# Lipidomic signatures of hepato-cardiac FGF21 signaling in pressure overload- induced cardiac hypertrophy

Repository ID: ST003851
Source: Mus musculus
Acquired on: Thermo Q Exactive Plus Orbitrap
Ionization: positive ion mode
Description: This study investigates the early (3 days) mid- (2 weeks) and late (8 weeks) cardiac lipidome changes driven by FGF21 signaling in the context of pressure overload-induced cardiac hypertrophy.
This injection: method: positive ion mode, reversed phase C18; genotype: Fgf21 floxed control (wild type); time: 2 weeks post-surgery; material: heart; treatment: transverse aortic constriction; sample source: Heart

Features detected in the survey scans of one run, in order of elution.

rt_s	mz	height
791	891.6944	8.1e5
791	734.5699	6.4e5
791	758.5700	5.5e5
791	860.6849	5.1e5
791	811.6679	4.0e5
791	846.6691	3.5e5
791	482.4047	2.7e5
791	818.6408	2.1e5
791	784.5864	2.0e5
791	783.5740	1.7e5
791	792.5906	1.7e5
791	835.5871	1.7e5
791	720.5907	1.2e5
791	864.6248	1.2e5
791	756.6267	1.1e5
791	503.3194	7.4e4
791	628.4995	7.3e4
791	332.2429	6.8e4
794	840.6472	1.8e6
794	826.5713	1.1e6
794	822.6356	5.0e5
794	790.5751	2.2e5
794	540.4469	1.5e5
794	408.3679	9.2e4
794	372.3466	7.8e4
795	866.6632	8.7e5
795	612.5927	8.5e5
795	821.6498	6.8e5
795	824.6138	3.0e5
795	568.5663	3.0e5
795	430.3886	1.9e5
795	450.3573	1.7e5
795	487.5062	1.7e5
795	452.3940	1.6e5
795	878.6633	1.5e5
795	836.5432	1.1e5
795	459.4749	9.7e4
795	515.4240	9.5e4
795	400.3780	8.5e4
795	422.2746	8.4e4
797	368.4245	7.2e5
797	341.3045	4.0e5
797	735.5731	2.7e5
797	852.6473	2.4e5
797	793.5575	1.9e5
797	770.6041	1.8e5
797	378.2482	1.2e5
797	436.3417	1.2e5
797	366.2482	1.1e5
797	396.4559	1.1e5
797	832.5847	1.1e5
797	416.3731	9.9e4
797	714.5851	9.6e4
797	372.2740	9.1e4
797	282.2787	8.0e4
797	416.2639	7.8e4
799	782.5702	3.3e5
799	828.5835	3.1e5
799	595.5882	1.3e5
799	434.2746	9.9e4
801	424.4870	7.9e5
801	822.6009	4.4e5
801	371.3149	3.6e5
801	770.6508	3.6e5
801	478.3887	2.6e5
801	753.5660	2.4e5
801	678.5662	2.0e5
801	492.4044	1.5e5
801	501.4081	1.2e5
801	472.4357	9.5e4
801	458.4198	8.8e4
801	488.3215	8.2e4
801	256.2631	7.8e4
803	850.6682	1.4e6
803	828.6464	1.3e6
803	758.2219	1.2e6
803	775.6689	6.1e5
803	718.6109	5.0e5
803	391.2835	4.9e5
803	338.3409	3.7e5
803	876.6831	3.6e5
803	854.6623	3.3e5
803	798.6374	3.2e5
803	744.6264	2.2e5
803	830.5687	2.0e5
803	626.6471	1.1e5
803	690.6872	1.0e5
803	794.6426	9.9e4
803	272.1851	8.0e4
805	514.5343	6.4e5
805	313.2730	2.8e5
805	432.2376	1.1e5
805	748.5276	9.0e4
807	845.7203	1.3e6
807	680.5820	9.6e5
807	819.6924	8.3e5
807	825.6213	3.2e5
807	542.5657	2.5e5
807	522.5971	1.1e5
807	298.3463	6.8e4
